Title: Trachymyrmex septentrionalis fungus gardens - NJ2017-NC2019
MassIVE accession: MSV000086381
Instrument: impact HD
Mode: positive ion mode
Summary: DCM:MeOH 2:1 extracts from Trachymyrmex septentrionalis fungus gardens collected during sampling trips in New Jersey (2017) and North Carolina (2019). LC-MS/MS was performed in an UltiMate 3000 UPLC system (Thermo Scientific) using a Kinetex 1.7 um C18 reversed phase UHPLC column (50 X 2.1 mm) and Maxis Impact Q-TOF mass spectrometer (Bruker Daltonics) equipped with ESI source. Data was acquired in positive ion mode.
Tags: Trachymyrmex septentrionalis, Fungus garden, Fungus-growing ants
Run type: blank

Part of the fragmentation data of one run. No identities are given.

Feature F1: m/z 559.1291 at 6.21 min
**tall [over 50%]** 559.129
**short [up to 10%]** 223.042	224.054	225.026	226.032	227.028	283.031	283.251	284.996	285.996	286.998	301.047	355.061	357.058	358.058

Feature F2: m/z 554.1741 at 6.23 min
**tall [over 50%]** 223.046	225.028	284.995	299.050	355.060
**medium [10 to 50%]** 73.013	226.028	266.987	281.038	285.996	296.321	301.049	356.063	357.057	359.018	551.627	552.610
**short [up to 10%]** 207.015	224.046	227.025	267.986	268.985	286.995	297.071	300.054	303.011	311.284	371.093	372.086	550.626	551.355	551.504

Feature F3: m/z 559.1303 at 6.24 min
**tall [over 50%]** 559.129
**short [up to 10%]** 223.047	224.052	225.033	226.026	227.025	268.982	283.033	283.249	284.995	287.009	299.052	300.053	301.051	356.064	357.059	358.059	557.310

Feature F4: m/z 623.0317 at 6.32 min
**tall [over 50%]** 540.004	623.032
**medium [10 to 50%]** 331.944	393.965	413.972	415.966	455.984	475.991	477.986	558.015
**short [up to 10%]** 204.958	269.923	287.937	289.932	290.914	333.941	351.952	353.948	373.959	395.961	457.979	541.008

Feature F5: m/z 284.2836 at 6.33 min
**tall [over 50%]** 284.283
**medium [10 to 50%]** 88.045
**short [up to 10%]** 116.081	135.092

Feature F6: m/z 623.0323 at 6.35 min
**tall [over 50%]** 540.004	623.032
**medium [10 to 50%]** 331.944	393.965	413.971	415.966	455.984	475.989	477.986	541.007	558.015
**short [up to 10%]** 269.924	287.936	289.931	290.916	291.926	333.939	349.957	351.954	353.949	373.956	457.980

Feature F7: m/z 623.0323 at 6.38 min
**tall [over 50%]** 540.004	623.032
**medium [10 to 50%]** 331.944	393.963	413.971	415.968	455.983	475.989	477.985	541.006	558.015
**short [up to 10%]** 125.966	289.931	290.915	291.927	329.948	351.951	353.946	395.959	457.979

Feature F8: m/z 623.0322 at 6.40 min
**tall [over 50%]** 540.004	623.032
**medium [10 to 50%]** 331.944	393.964	413.970	415.966	455.983	475.990	477.986	541.005	558.014
**short [up to 10%]** 125.967	204.957	269.925	289.931	290.916	291.927	329.949	333.942	351.952	353.949	373.957	457.979	478.985	559.018

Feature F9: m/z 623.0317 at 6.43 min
**tall [over 50%]** 540.004	623.031
**medium [10 to 50%]** 331.945	393.964	413.972	415.967	455.984	475.990	477.984	558.015
**short [up to 10%]** 125.966	269.924	287.933	289.931	291.928	329.949	351.951	353.947	373.957	395.961	457.978	478.982	541.006

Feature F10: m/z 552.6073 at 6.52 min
**tall [over 50%]** 550.628	552.607
**medium [10 to 50%]** 296.321
**short [up to 10%]** 223.045	283.252	284.995	296.276	297.322	299.055	534.587

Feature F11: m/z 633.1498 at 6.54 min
**tall [over 50%]** 633.148
**medium [10 to 50%]** 357.060
**short [up to 10%]** 223.047	225.038	284.999	299.050	301.049	355.062	356.062	359.018	361.018

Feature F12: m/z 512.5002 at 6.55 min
**tall [over 50%]** 256.252	283.250	512.500
**medium [10 to 50%]** 257.254	284.253
**short [up to 10%]** 228.215	274.260	311.292

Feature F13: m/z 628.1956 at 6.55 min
**tall [over 50%]** 355.062
**medium [10 to 50%]** 149.023	223.048	225.024	266.987	281.040	284.998	299.052	300.050	356.064	357.060	359.017	360.019	371.096	625.035
**short [up to 10%]** 167.039	207.015	224.044	239.087	267.979	283.248	285.995	297.069	301.052	303.005	341.010	358.061	361.018	372.093	373.075	429.082	431.077	625.313

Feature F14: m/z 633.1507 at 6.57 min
**tall [over 50%]** 633.150
**medium [10 to 50%]** 357.058
**short [up to 10%]** 73.014	167.032	169.030	223.047	224.046	225.043	227.037	281.037	282.041	283.036	285.000	285.999	286.993	299.050	300.050	301.047	355.062	356.065	358.065	359.022	361.017	371.095	373.086	374.086	437.186

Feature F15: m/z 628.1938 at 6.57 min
**tall [over 50%]** 223.047	355.061
**medium [10 to 50%]** 225.027	281.039	284.997	299.051	300.053	356.063	357.059	359.021	371.094
**short [up to 10%]** 73.015	91.028	149.024	167.035	207.015	224.048	226.028	266.986	282.039	285.996	286.994	297.069	301.048	303.010	341.006	358.058	360.025	361.015	372.095	373.079	374.095	429.084	430.086	625.036	625.284

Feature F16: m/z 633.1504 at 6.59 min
**tall [over 50%]** 633.150
**medium [10 to 50%]** 357.059
**short [up to 10%]** 73.013	207.012	223.048	224.049	225.044	226.030	266.986	267.988	282.034	283.038	284.997	285.998	286.996	297.067	299.051	300.052	301.048	355.060	356.061	358.058	361.014	371.092	373.091	374.091	376.086	430.082	431.084	631.490

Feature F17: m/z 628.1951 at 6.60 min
**tall [over 50%]** 355.062
**medium [10 to 50%]** 73.014	167.033	223.048	225.027	266.986	281.037	284.999	285.997	299.051	300.053	356.064	357.060	359.019	371.094
**short [up to 10%]** 149.022	150.022	207.018	224.048	226.026	227.021	267.983	268.968	286.998	297.072	301.050	303.009	341.010	358.059	360.024	361.019	372.097	373.074	429.077	430.086	625.037

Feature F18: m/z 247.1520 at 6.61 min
**tall [over 50%]** 124.061
**medium [10 to 50%]** 148.064	165.094
**short [up to 10%]** 107.032	125.066	189.091

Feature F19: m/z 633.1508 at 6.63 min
**tall [over 50%]** 633.147
**short [up to 10%]** 223.045	224.048	225.042	283.036	285.000	286.992	301.048	305.010	355.062	356.061	357.059	358.063	359.013	631.451	631.494

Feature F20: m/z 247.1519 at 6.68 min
**tall [over 50%]** 124.061
**medium [10 to 50%]** 148.064	165.091
**short [up to 10%]** 107.032	125.064	189.092

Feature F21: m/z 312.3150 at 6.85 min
**tall [over 50%]** 312.315
**medium [10 to 50%]** 268.083
**short [up to 10%]** 156.055	228.216

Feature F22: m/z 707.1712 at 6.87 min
**tall [over 50%]** 707.170
**medium [10 to 50%]** 184.053
**short [up to 10%]** 73.014	168.039	175.095	177.143	223.047	224.050	225.043	226.039	283.045	284.996	286.002	286.992	299.054	301.046	343.003	355.060	356.063	357.060	359.019	360.022	361.019	373.092	429.080	431.086	495.257	608.396	694.662	705.447	705.557

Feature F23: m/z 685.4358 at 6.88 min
**tall [over 50%]** 685.437
**medium [10 to 50%]** 223.050	355.060	359.020
**short [up to 10%]** 149.022	225.026	282.270	285.000	299.053	341.007	356.059	357.058	360.019	429.084	430.081	559.362	683.583

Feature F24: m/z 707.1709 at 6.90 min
**tall [over 50%]** 707.169
**medium [10 to 50%]** 357.059
**short [up to 10%]** 151.020	167.036	184.054	185.055	223.048	224.046	225.041	239.079	268.985	281.039	284.997	285.997	286.992	299.053	300.054	301.050	343.005	355.060	356.063	358.061	359.022	360.019	361.016	371.094	372.094	373.091	374.087	430.080	431.080	432.087	495.260	551.328	663.451	704.641

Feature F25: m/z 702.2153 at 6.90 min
**tall [over 50%]** 355.061
**medium [10 to 50%]** 184.054	223.047	225.029	266.986	281.040	284.999	299.050	356.061	357.060	359.020	360.024	371.095	429.082
**short [up to 10%]** 73.015	147.041	149.023	167.035	224.047	282.041	285.996	287.001	297.073	300.051	301.049	303.009	341.008	358.061	361.014	372.095	373.080	430.084	431.086	432.082	445.119	446.117

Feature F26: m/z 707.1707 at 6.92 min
**tall [over 50%]** 707.171
**short [up to 10%]** 73.016	149.022	167.034	184.054	223.047	224.047	225.033	227.022	267.983	268.982	281.039	285.000	285.997	286.996	299.051	300.051	301.051	341.009	355.062	356.064	357.059	358.058	359.022	360.023	361.020	362.016	372.095	373.093	374.087	429.085	430.083	431.079	432.082	495.264	663.459

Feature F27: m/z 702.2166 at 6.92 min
**tall [over 50%]** 299.051	355.062
**medium [10 to 50%]** 184.055	223.047	224.049	225.027	281.039	284.998	300.051	341.008	356.063	357.059	359.020	360.021	361.019	371.093	429.083	430.086
**short [up to 10%]** 73.014	149.022	167.034	207.012	226.028	266.988	285.996	286.995	297.072	298.074	301.047	342.008	343.008	362.018	372.095	373.086	431.078	445.115

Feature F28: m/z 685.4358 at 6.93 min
**tall [over 50%]** 685.437
**medium [10 to 50%]** 223.049	284.996	355.062	359.021
**short [up to 10%]** 149.023	167.036	224.051	225.024	239.078	281.039	282.270	284.802	286.997	299.050	300.053	341.010	342.012	356.065	357.057	360.017	361.016	371.088	372.089	373.069	429.081	430.087	682.618

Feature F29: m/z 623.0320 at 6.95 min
**tall [over 50%]** 540.004	623.033
**medium [10 to 50%]** 331.944	393.964	413.972	415.967	455.983	475.991	477.986	558.016
**short [up to 10%]** 269.924	289.930	290.913	291.928	329.949	351.952	353.948	373.956	457.980	478.985	541.005

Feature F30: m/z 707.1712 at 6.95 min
**tall [over 50%]** 707.170
**medium [10 to 50%]** 357.060
**short [up to 10%]** 123.019	184.054	185.054	223.047	224.048	225.040	268.984	285.000	285.998	286.995	297.074	299.051	300.051	301.048	302.052	343.009	355.059	356.064	358.062	359.016	360.019	361.020	362.013	371.096	373.092	374.090	429.085	431.084	447.116	495.258	551.338	607.390	663.453	705.494

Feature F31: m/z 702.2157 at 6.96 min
**tall [over 50%]** 223.048	299.052	355.062
**medium [10 to 50%]** 184.054	225.029	281.039	284.998	286.000	300.051	341.009	356.062	357.059	359.020	360.024	371.093	372.094	373.084	429.084	430.082
**short [up to 10%]** 73.014	91.028	149.022	167.034	207.017	224.048	226.028	266.985	286.994	297.069	301.049	303.008	342.008	342.995	358.061	361.020	415.032

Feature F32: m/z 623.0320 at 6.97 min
**tall [over 50%]** 540.004	623.031
**medium [10 to 50%]** 331.944	393.964	413.972	415.965	455.985	475.990	477.986	558.015
**short [up to 10%]** 269.924	287.936	289.932	329.948	333.939	351.951	353.946	373.956	457.978	478.983	541.008

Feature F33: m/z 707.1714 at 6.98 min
**tall [over 50%]** 707.172
**medium [10 to 50%]** 184.054	357.059	551.330	607.391
**short [up to 10%]** 149.021	223.046	226.026	283.035	299.057	301.052	355.057	359.022	360.021	373.093	431.086	495.261	496.264	608.391	663.448	664.450	704.612	705.365	705.503	705.561

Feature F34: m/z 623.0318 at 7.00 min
**tall [over 50%]** 540.004	623.031
**medium [10 to 50%]** 331.945	393.963	413.971	415.966	455.984	475.991	477.987	541.008	558.015
**short [up to 10%]** 125.966	269.924	287.935	289.931	290.916	291.927	329.949	351.952	353.946	373.958	391.969	457.977	478.990	559.017

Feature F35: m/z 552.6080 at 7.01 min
**tall [over 50%]** 550.627	552.606
**medium [10 to 50%]** 296.320	297.323
**short [up to 10%]** 184.866	282.306	283.252	298.328	300.314	311.286	355.065	534.588	535.601

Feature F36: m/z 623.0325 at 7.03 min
**tall [over 50%]** 540.004	623.032
**medium [10 to 50%]** 331.944	393.964	413.971	415.968	455.983	475.990	477.986	558.016
**short [up to 10%]** 269.923	287.937	289.932	290.915	291.928	329.949	351.952	353.948	395.959	457.978	541.007

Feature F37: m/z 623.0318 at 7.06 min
**tall [over 50%]** 540.004	623.032
**medium [10 to 50%]** 331.943	351.952	393.964	413.971	415.968	455.983	475.990	477.985	541.008	558.015
**short [up to 10%]** 269.926	287.934	289.931	291.927	329.948	333.939	353.944	373.956	395.958	457.981

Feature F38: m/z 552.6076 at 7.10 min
**tall [over 50%]** 550.629	552.607
**medium [10 to 50%]** 296.318
**short [up to 10%]** 184.869	224.048	225.025	237.092	282.304	283.254	284.800	297.324	298.337	300.317	321.867	534.596	535.601	550.516

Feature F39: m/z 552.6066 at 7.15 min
**tall [over 50%]** 296.319	550.628	552.607
**medium [10 to 50%]** 297.325	534.596
**short [up to 10%]** 81.040	282.300	283.256	298.338	300.316	311.284

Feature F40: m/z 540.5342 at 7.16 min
**tall [over 50%]** 256.250	311.284	540.533
**medium [10 to 50%]** 257.252	274.258	283.251	284.282	312.286	537.618
**short [up to 10%]** 264.254	282.265	285.293	295.144	302.293	478.498	479.499	538.490	538.521
